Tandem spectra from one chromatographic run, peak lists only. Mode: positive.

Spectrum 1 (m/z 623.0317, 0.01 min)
269.9353 = 4
289.9422 = 5
329.9573 = 4
331.9528 = 8
351.9596 = 5
391.9734 = 4
393.9705 = 14
395.9652 = 4
413.9783 = 8
415.9733 = 12
455.9854 = 14
457.9840 = 6
475.9932 = 17
477.9887 = 32
540.0055 = 81
541.0054 = 8
558.0156 = 25
623.0323 = 100

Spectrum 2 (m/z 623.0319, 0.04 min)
289.9470 = 4
291.9391 = 4
329.9580 = 4
331.9547 = 8
351.9586 = 6
353.9550 = 4
393.9698 = 16
413.9774 = 8
415.9733 = 8
455.9852 = 12
457.9809 = 4
475.9918 = 12
477.9888 = 30
478.9881 = 4
540.0058 = 76
541.0084 = 8
558.0157 = 27
559.0197 = 3
623.0316 = 100

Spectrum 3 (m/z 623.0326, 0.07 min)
125.9906 = 4
289.9428 = 5
290.9276 = 4
331.9555 = 9
351.9580 = 7
353.9585 = 4
393.9703 = 16
413.9769 = 9
415.9711 = 10
455.9874 = 14
475.9938 = 17
477.9904 = 29
478.9828 = 4
540.0060 = 79
541.0062 = 9
558.0150 = 28
559.0218 = 4
623.0322 = 100

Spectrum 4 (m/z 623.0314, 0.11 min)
289.9416 = 6
331.9530 = 8
333.9480 = 4
351.9567 = 5
353.9551 = 4
393.9694 = 16
395.9677 = 4
413.9768 = 12
415.9719 = 13
455.9863 = 14
457.9819 = 5
475.9923 = 16
477.9914 = 29
540.0065 = 79
541.0111 = 8
558.0159 = 29
623.0319 = 100

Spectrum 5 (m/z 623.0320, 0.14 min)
269.9359 = 4
289.9409 = 4
331.9520 = 7
351.9600 = 6
353.9545 = 6
393.9691 = 17
413.9765 = 11
415.9738 = 11
455.9874 = 14
457.9825 = 5
475.9937 = 15
477.9889 = 28
478.9884 = 5
540.0054 = 86
541.0056 = 6
558.0141 = 26
559.0228 = 4
623.0325 = 100

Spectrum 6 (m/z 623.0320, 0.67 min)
291.9401 = 4
331.9535 = 9
351.9616 = 7
352.9412 = 4
353.9524 = 5
373.9667 = 4
393.9700 = 17
395.9690 = 4
413.9748 = 11
415.9715 = 11
455.9872 = 13
475.9924 = 17
477.9900 = 27
478.9823 = 4
540.0062 = 78
541.0118 = 9
558.0162 = 27
623.0320 = 100

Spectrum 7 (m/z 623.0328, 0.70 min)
289.9401 = 4
331.9523 = 9
351.9586 = 8
393.9702 = 18
413.9773 = 9
415.9724 = 10
455.9871 = 15
457.9814 = 5
475.9946 = 16
477.9888 = 26
540.0059 = 80
541.0070 = 9
558.0162 = 26
559.0189 = 4
623.0334 = 100

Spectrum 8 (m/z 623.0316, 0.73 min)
289.9411 = 4
329.9535 = 4
331.9535 = 10
333.9500 = 4
351.9603 = 7
373.9641 = 5
393.9708 = 18
395.9675 = 4
413.9767 = 13
415.9713 = 11
455.9868 = 16
457.9834 = 7
475.9910 = 19
477.9873 = 33
478.9927 = 5
540.0060 = 89
541.0079 = 10
558.0173 = 27
623.0318 = 100

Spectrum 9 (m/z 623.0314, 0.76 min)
269.9373 = 4
289.9426 = 5
331.9511 = 8
351.9611 = 6
393.9727 = 14
413.9779 = 9
415.9723 = 11
455.9858 = 14
457.9851 = 5
475.9919 = 16
477.9905 = 32
540.0066 = 85
541.0084 = 8
558.0150 = 25
623.0321 = 100

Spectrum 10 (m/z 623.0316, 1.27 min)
287.9494 = 4
289.9420 = 7
290.9275 = 4
331.9540 = 10
333.9493 = 5
351.9600 = 5
353.9573 = 4
373.9667 = 4
393.9712 = 17
413.9752 = 11
415.9736 = 11
455.9884 = 13
457.9820 = 7
475.9915 = 18
477.9887 = 27
540.0063 = 86
541.0090 = 11
558.0145 = 23
623.0322 = 100

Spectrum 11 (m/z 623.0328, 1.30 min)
289.9434 = 4
331.9534 = 9
351.9590 = 6
391.9753 = 4
393.9699 = 17
413.9771 = 10
415.9696 = 10
455.9861 = 17
457.9815 = 4
475.9930 = 16
477.9898 = 35
540.0060 = 88
541.0081 = 9
558.0158 = 30
623.0326 = 100

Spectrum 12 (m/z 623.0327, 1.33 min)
269.9352 = 4
289.9433 = 4
291.9360 = 4
331.9524 = 9
351.9584 = 6
373.9637 = 4
393.9720 = 17
413.9758 = 11
415.9717 = 12
455.9876 = 16
457.9849 = 5
475.9919 = 20
477.9883 = 29
478.9843 = 6
540.0061 = 89
541.0103 = 10
558.0156 = 31
623.0320 = 100

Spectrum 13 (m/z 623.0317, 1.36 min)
289.9447 = 5
331.9541 = 9
351.9593 = 6
353.9555 = 5
393.9714 = 16
413.9765 = 12
415.9730 = 12
455.9867 = 12
457.9857 = 5
475.9938 = 18
477.9887 = 25
540.0057 = 70
541.0051 = 9
558.0163 = 27
623.0328 = 100

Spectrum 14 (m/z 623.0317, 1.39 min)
289.9428 = 5
331.9539 = 10
351.9590 = 6
353.9576 = 4
393.9718 = 15
413.9776 = 12
415.9709 = 12
455.9873 = 12
457.9816 = 6
475.9943 = 17
477.9897 = 31
540.0056 = 79
541.0074 = 11
558.0173 = 25
623.0325 = 100

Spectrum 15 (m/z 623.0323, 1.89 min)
289.9437 = 6
311.9483 = 4
331.9528 = 8
351.9610 = 5
373.9632 = 4
393.9710 = 16
413.9765 = 10
415.9744 = 14
455.9860 = 14
457.9820 = 4
475.9935 = 15
477.9885 = 29
478.9883 = 4
540.0057 = 73
541.0054 = 10
558.0149 = 27
623.0327 = 100

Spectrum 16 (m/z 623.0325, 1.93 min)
289.9410 = 4
291.9407 = 4
331.9532 = 7
333.9492 = 4
351.9590 = 6
353.9612 = 5
373.9673 = 4
393.9683 = 18
395.9665 = 4
411.9781 = 4
413.9761 = 11
415.9706 = 12
455.9888 = 13
457.9828 = 4
475.9933 = 21
477.9882 = 29
478.9909 = 4
540.0057 = 84
541.0093 = 10
558.0146 = 31
559.0178 = 4
623.0325 = 100

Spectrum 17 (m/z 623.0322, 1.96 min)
289.9406 = 5
331.9547 = 9
351.9600 = 6
353.9589 = 4
373.9656 = 3
393.9698 = 14
395.9667 = 4
413.9737 = 11
415.9722 = 10
455.9867 = 14
457.9806 = 4
475.9930 = 16
477.9894 = 31
478.9869 = 5
540.0065 = 72
541.0081 = 9
558.0161 = 24
623.0332 = 100

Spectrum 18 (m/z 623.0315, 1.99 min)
247.9312 = 4
269.9344 = 6
289.9431 = 7
290.9304 = 5
331.9532 = 9
333.9488 = 4
351.9597 = 5
393.9710 = 15
413.9765 = 11
415.9704 = 10
455.9866 = 18
457.9866 = 5
475.9903 = 17
477.9890 = 32
478.9853 = 6
540.0048 = 88
541.0098 = 10
558.0160 = 30
559.0215 = 4
623.0315 = 100

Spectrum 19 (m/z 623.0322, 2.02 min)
287.9475 = 4
289.9429 = 7
331.9539 = 9
333.9492 = 5
351.9594 = 8
393.9695 = 21
413.9756 = 13
415.9723 = 10
455.9876 = 16
475.9940 = 20
477.9884 = 34
540.0057 = 90
541.0107 = 9
558.0151 = 25
623.0323 = 100

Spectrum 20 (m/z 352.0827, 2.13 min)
118.0648 = 37
119.0675 = 10
120.0789 = 8
130.0639 = 41
134.0833 = 13
143.0716 = 15
145.0777 = 15
146.0780 = 8
147.0693 = 9
147.0952 = 16
148.0742 = 15
166.0420 = 13
168.0410 = 9
172.0737 = 12
177.1025 = 21
178.0411 = 40
180.0365 = 11
190.0872 = 16
191.0388 = 7
195.0979 = 7
199.0865 = 8
221.0483 = 12
227.0125 = 9
233.0474 = 10
245.0253 = 48
247.0186 = 30
257.0247 = 59
258.0113 = 17
259.0247 = 31
269.0258 = 8
287.0359 = 100
288.0359 = 15
289.0344 = 62
299.0327 = 87
300.0361 = 10
301.0288 = 41

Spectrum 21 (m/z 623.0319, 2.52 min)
289.9416 = 5
290.9280 = 5
331.9536 = 7
351.9605 = 8
393.9711 = 24
395.9661 = 5
413.9764 = 12
415.9720 = 9
455.9868 = 15
457.9867 = 5
475.9925 = 18
477.9890 = 29
478.9925 = 4
540.0050 = 75
541.0068 = 11
558.0162 = 27
623.0323 = 100

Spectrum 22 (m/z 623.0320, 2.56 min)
289.9426 = 3
331.9541 = 7
351.9563 = 7
393.9706 = 12
395.9641 = 5
413.9782 = 9
415.9724 = 11
455.9869 = 12
457.9814 = 4
475.9929 = 15
477.9890 = 26
540.0060 = 71
541.0044 = 9
558.0173 = 30
559.0192 = 4
623.0325 = 100

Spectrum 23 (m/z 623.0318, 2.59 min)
269.9367 = 4
289.9446 = 4
329.9576 = 4
331.9549 = 8
351.9618 = 7
393.9703 = 14
413.9755 = 9
415.9750 = 12
455.9892 = 11
457.9821 = 5
475.9940 = 15
477.9886 = 30
540.0066 = 79
541.0106 = 7
558.0164 = 26
623.0315 = 100

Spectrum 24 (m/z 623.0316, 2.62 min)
287.9465 = 4
289.9422 = 6
290.9240 = 5
331.9532 = 7
333.9454 = 4
351.9621 = 6
393.9722 = 11
413.9756 = 8
415.9723 = 10
455.9872 = 16
457.9809 = 5
475.9925 = 16
477.9890 = 35
540.0062 = 76
541.0105 = 9
558.0145 = 21
623.0333 = 100

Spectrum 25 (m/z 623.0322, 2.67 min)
290.9293 = 4
291.9357 = 5
331.9534 = 9
333.9506 = 4
351.9610 = 5
393.9710 = 16
395.9686 = 5
413.9728 = 6
415.9741 = 9
455.9865 = 13
457.9836 = 7
475.9961 = 13
477.9892 = 28
478.9897 = 6
540.0056 = 81
541.0075 = 9
558.0153 = 27
623.0311 = 100

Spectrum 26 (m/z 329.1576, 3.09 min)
107.0838 = 3
121.1038 = 3
123.0794 = 6
125.0966 = 5
130.0643 = 100
131.0675 = 6
137.0652 = 4
139.0869 = 3
143.0716 = 4
155.0587 = 19
157.0756 = 4
165.0648 = 6
169.0828 = 5
173.0751 = 3
176.0526 = 24
177.0534 = 3
183.0623 = 9
185.0703 = 5
198.0760 = 3
201.0675 = 5
209.1045 = 5
210.0906 = 10
211.1240 = 3
212.0803 = 7
217.0498 = 4
222.0815 = 4
227.1203 = 4
237.1015 = 4
239.1088 = 4
255.1190 = 4
268.1016 = 4
282.1220 = 12
283.0925 = 3
283.1252 = 4
311.0906 = 3
329.1620 = 3

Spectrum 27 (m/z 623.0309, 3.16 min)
287.9452 = 4
289.9435 = 5
311.9443 = 4
329.9569 = 4
331.9547 = 6
351.9600 = 6
353.9529 = 4
373.9626 = 4
393.9711 = 17
413.9770 = 12
415.9716 = 11
455.9857 = 17
475.9935 = 17
477.9903 = 32
478.9849 = 4
540.0059 = 82
541.0065 = 9
558.0150 = 30
623.0317 = 100

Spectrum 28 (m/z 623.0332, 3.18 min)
287.9482 = 4
289.9431 = 8
291.9384 = 4
331.9556 = 6
351.9604 = 6
352.9459 = 3
393.9713 = 18
413.9762 = 11
415.9727 = 10
455.9862 = 16
457.9820 = 4
475.9956 = 16
477.9893 = 32
478.9898 = 4
540.0058 = 86
541.0100 = 11
558.0178 = 29
559.0192 = 4
623.0320 = 100

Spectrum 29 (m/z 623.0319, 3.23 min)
287.9460 = 4
289.9424 = 4
331.9542 = 8
351.9591 = 6
353.9561 = 4
393.9693 = 15
413.9761 = 7
415.9713 = 11
455.9842 = 10
457.9875 = 6
475.9940 = 17
477.9899 = 30
540.0058 = 70
541.0095 = 8
558.0161 = 24
559.0167 = 4
623.0314 = 100

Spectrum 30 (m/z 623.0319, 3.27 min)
289.9433 = 4
331.9535 = 10
351.9592 = 7
373.9635 = 4
393.9733 = 16
413.9763 = 11
415.9719 = 12
455.9872 = 18
457.9819 = 8
475.9941 = 19
477.9905 = 28
478.9970 = 4
540.0059 = 81
541.0075 = 8
558.0160 = 26
623.0323 = 100

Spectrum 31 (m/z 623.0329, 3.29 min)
289.9436 = 5
329.9559 = 4
331.9532 = 6
351.9587 = 6
393.9715 = 13
413.9755 = 11
415.9734 = 13
455.9869 = 16
457.9840 = 4
475.9928 = 19
477.9885 = 28
540.0057 = 75
541.0052 = 9
558.0182 = 26
623.0307 = 100

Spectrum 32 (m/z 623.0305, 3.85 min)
209.0770 = 5
289.9435 = 5
291.9376 = 5
331.9550 = 6
351.9594 = 8
393.9698 = 18
413.9771 = 10
415.9733 = 8
455.9868 = 12
457.9844 = 4
475.9945 = 17
477.9889 = 31
540.0063 = 78
541.0072 = 9
558.0184 = 27
623.0320 = 100

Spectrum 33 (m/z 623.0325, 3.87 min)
289.9453 = 4
331.9527 = 5
351.9589 = 5
353.9544 = 4
393.9693 = 12
413.9758 = 11
415.9742 = 11
455.9862 = 11
457.9818 = 4
475.9914 = 13
477.9899 = 28
540.0053 = 68
541.0098 = 9
558.0161 = 19
623.0316 = 100

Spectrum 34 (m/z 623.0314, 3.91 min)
269.9327 = 4
287.9487 = 4
289.9418 = 6
290.9260 = 4
331.9554 = 7
351.9582 = 5
393.9703 = 18
413.9765 = 10
415.9696 = 12
455.9866 = 15
457.9835 = 6
475.9946 = 14
477.9889 = 29
540.0059 = 82
541.0082 = 12
558.0167 = 25
559.0263 = 5
623.0327 = 100

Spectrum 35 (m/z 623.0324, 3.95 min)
269.9376 = 4
329.9575 = 4
331.9512 = 9
351.9578 = 5
353.9553 = 4
393.9709 = 11
395.9662 = 4
413.9762 = 11
415.9703 = 10
455.9887 = 18
457.9801 = 4
475.9919 = 14
477.9918 = 29
540.0057 = 78
541.0045 = 9
558.0135 = 29
623.0322 = 100

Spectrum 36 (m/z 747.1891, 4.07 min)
97.0659 = 10
123.0398 = 16
123.0815 = 7
137.0571 = 9
181.0837 = 8
195.0974 = 7
197.0835 = 12
209.0762 = 15
253.1944 = 8
255.1206 = 15
267.1156 = 10
269.1380 = 6
271.1150 = 8
271.2061 = 10
279.1220 = 6
283.1137 = 7
295.1298 = 7
296.1474 = 8
325.0700 = 8
325.1585 = 7
329.1565 = 8
341.1548 = 8
354.1941 = 7
367.1725 = 7
369.1921 = 8
383.1701 = 8
385.0888 = 100
385.1796 = 8
386.0930 = 19
397.1884 = 7
403.1906 = 7
411.1764 = 7
413.1778 = 7
425.2199 = 6
441.2135 = 7
739.4412 = 7

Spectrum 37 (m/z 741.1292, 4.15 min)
181.0967 = 3
185.0559 = 4
197.0919 = 66
198.0948 = 6
232.0997 = 4
233.1059 = 4
259.0874 = 2
268.1445 = 14
270.0870 = 5
272.1022 = 6
282.0865 = 5
284.1027 = 2
284.1409 = 3
294.1237 = 46
295.1280 = 10
296.1393 = 100
297.1420 = 18
300.0983 = 25
301.1026 = 4
302.1125 = 6
312.1344 = 31
313.1387 = 6
369.1342 = 5
383.1850 = 2
399.1456 = 4
411.1816 = 12
412.1845 = 3
417.1556 = 4
595.2297 = 25
596.2338 = 8
613.2404 = 5

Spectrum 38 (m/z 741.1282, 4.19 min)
123.0409 = 5
123.0810 = 4
179.0811 = 3
185.0570 = 4
195.0987 = 4
197.0916 = 100
198.0943 = 6
209.0779 = 4
223.0945 = 3
232.0977 = 4
233.1079 = 4
268.1422 = 17
269.1473 = 4
270.0883 = 9
272.1025 = 3
284.1454 = 3
294.1239 = 33
295.1263 = 9
296.1391 = 83
297.1436 = 17
300.0981 = 27
301.1000 = 3
302.1150 = 6
312.1345 = 36
313.1363 = 9
369.1328 = 4
383.1855 = 3
399.1446 = 5
411.1835 = 11
412.1865 = 4
417.1517 = 4
429.1918 = 5
595.2283 = 22
596.2320 = 5
597.2363 = 3
613.2451 = 4

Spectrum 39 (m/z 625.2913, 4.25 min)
393.9744 = 3
399.1005 = 8
400.1066 = 5
415.9736 = 2
455.9876 = 3
475.9934 = 3
477.9908 = 4
488.2429 = 3
540.0058 = 13
541.0085 = 2
558.0197 = 5
607.2806 = 27
608.2822 = 11
609.2896 = 2
622.0291 = 100
623.0325 = 27
625.2909 = 81

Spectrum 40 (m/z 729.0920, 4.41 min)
123.0395 = 4
123.0806 = 2
139.0495 = 2
139.0748 = 2
167.0476 = 2
185.0557 = 100
186.0570 = 4
195.1003 = 4
197.0907 = 5
232.0990 = 14
233.1081 = 17
254.0918 = 3
269.1329 = 2
272.1037 = 2
281.1052 = 2
282.0891 = 8
283.0890 = 2
284.1003 = 5
300.0985 = 27
301.1014 = 5
312.1311 = 4
353.1530 = 2
364.0446 = 6
385.1508 = 3
385.1849 = 3
398.2423 = 14
399.1460 = 14
400.1478 = 5
411.2129 = 3
417.1554 = 10
418.1553 = 3
453.1725 = 2
481.0984 = 4
647.1349 = 3

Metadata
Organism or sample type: Pseudogymnoascus pannorum
Acquired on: impact HD
Preparation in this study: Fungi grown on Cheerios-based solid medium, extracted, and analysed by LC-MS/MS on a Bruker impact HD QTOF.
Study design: Diverse fungal isolates were grown on a Cheerios-based medium and their extracts profiled by LC-MS/MS for GNPS molecular networking. Runs include fungal samples, medium controls, blanks and pooled QC.
This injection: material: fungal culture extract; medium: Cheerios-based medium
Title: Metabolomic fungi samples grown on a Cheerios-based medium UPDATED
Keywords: Metabolomic, fungi, Microbes, Cheerios
